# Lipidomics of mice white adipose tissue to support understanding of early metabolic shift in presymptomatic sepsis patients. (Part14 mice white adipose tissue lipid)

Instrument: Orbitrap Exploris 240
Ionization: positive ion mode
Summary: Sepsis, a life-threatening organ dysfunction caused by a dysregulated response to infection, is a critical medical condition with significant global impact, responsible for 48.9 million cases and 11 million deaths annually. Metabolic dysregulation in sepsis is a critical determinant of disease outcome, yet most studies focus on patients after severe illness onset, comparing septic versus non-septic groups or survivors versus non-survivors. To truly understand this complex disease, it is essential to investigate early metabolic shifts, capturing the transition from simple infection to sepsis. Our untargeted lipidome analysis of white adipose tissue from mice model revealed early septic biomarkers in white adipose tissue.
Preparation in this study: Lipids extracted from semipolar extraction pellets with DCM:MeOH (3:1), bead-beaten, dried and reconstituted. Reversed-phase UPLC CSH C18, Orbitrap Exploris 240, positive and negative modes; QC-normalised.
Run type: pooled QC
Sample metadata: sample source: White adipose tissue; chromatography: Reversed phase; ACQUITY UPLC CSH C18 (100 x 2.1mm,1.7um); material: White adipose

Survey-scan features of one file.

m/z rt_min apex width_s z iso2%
768.545 8.04 1.8e6 8 - -
283.030 8.04 1.5e6 8 - -
957.298 8.05 6.7e6 11 - -
653.125 8.05 6.1e6 8 - -
933.267 8.05 3.0e6 8 - -
281.051 8.05 2.6e6 7 - -
780.550 8.05 1.9e6 5 - -
248.059 8.05 1.9e6 10 - -
906.313 8.05 1.9e6 5 - -
932.213 8.05 1.5e6 4 - -
654.125 8.07 4.9e6 5 1 43
878.282 8.07 2.8e6 10 - -
227.450 8.07 2.0e6 9 - -
913.219 8.07 1.2e6 6 - -
833.224 8.08 4.6e6 9 1 68
879.283 8.08 2.7e6 12 - -
745.260 8.08 1.2e6 33 - -
836.222 8.09 2.4e6 6 - -
628.195 8.09 1.6e6 67 - -
693.562 8.10 3.7e6 7 - -
775.595 8.10 1.4e6 7 - -
796.584 8.12 2.2e6 8 1 -
297.082 8.12 7.6e5 6 - -
694.566 8.13 1.0e6 4 - -
874.160 8.14 7.5e6 9 - -
875.159 8.14 6.8e6 9 - -
692.559 8.14 5.8e6 8 - -
752.607 8.14 4.6e6 8 - -
866.245 8.14 1.3e6 8 1 -
746.153 8.15 3.0e6 7 1 41
818.606 8.15 1.2e6 8 1 -
922.309 8.15 6.6e5 7 - -
580.494 8.15 6.2e5 7 - -
810.599 8.16 3.9e6 10 1 -
745.152 8.16 3.7e6 6 - -
878.242 8.16 2.3e6 6 1 -
924.174 8.16 1.4e6 5 - -
630.194 8.16 7.6e5 6 1 -
705.212 8.16 7.0e5 8 - -
686.511 8.16 6.0e5 6 - -
